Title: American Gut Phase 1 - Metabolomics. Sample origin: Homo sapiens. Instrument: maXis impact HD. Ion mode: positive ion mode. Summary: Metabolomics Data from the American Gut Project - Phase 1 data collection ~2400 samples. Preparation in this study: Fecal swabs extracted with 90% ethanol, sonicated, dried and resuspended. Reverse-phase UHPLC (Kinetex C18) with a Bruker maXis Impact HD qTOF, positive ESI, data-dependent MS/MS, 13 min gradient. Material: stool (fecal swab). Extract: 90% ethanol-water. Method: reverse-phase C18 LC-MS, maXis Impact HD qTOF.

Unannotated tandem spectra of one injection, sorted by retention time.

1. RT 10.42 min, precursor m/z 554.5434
mz,intensity
87.042,16
133.074,9
133.100,9
145.091,8
175.132,17
254.158,8
270.282,13
280.297,7
284.293,33
298.261,7
298.309,22
319.307,8
334.256,8
374.045,9
383.090,10
383.360,9
393.044,19
408.179,8
425.816,12
451.389,7
509.394,8
536.447,9
536.544,58
537.533,13
538.840,11
551.617,10
552.348,17
554.548,100

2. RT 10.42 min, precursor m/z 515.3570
mz,intensity
85.101,10
103.040,6
180.111,6
218.199,11
313.195,8
325.182,7
411.256,6
427.262,8
438.411,7
448.166,7
511.267,10
512.252,6
513.304,6
513.333,6
513.386,16
513.506,8
515.353,100

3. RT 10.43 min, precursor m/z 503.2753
mz,intensity
146.060,5
191.090,6
221.198,5
407.201,7
437.968,4
457.285,20
479.261,9
483.362,5
494.023,8
500.411,8
500.482,45
501.333,18
501.401,5
501.488,20
503.281,100

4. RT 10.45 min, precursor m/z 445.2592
mz,intensity
190.961,18
200.199,18
257.074,30
298.227,23
314.147,22
327.189,20
337.181,25
399.226,20
411.206,18
419.135,23
442.369,19
443.253,16
443.307,100

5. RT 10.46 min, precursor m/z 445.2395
mz,intensity
211.119,5
235.141,8
266.733,11
307.307,9
341.188,12
399.222,15
401.344,7
443.297,22
443.335,17
443.375,6
445.240,100

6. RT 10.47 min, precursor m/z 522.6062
mz,intensity
115.959,33
149.131,41
224.220,49
238.100,31
238.225,61
249.236,41
264.266,43
265.249,48
305.300,49
322.254,39
384.793,41
397.252,44
420.364,28
438.358,30
463.294,36
479.320,28
479.352,100
518.293,30
520.315,56
520.476,38
520.578,38

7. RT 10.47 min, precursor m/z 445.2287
mz,intensity
117.096,18
144.076,18
159.080,13
217.098,16
219.134,13
268.281,22
343.193,13
390.211,26
399.237,22
400.241,15
401.250,11
430.429,14
437.953,18
442.357,11
443.294,36
443.334,100
443.429,18

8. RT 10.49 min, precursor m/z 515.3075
mz,intensity
106.037,87
305.257,50
326.197,50
357.138,66
361.186,56
463.250,53
469.322,75
470.187,84
471.962,63
490.804,50
495.988,81
512.459,100
513.316,94
513.509,84

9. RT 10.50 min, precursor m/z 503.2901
mz,intensity
124.072,19
184.201,18
248.009,21
256.149,16
257.096,10
353.062,16
412.287,18
425.370,17
457.280,67
459.281,18
500.487,100
501.340,30
501.493,50
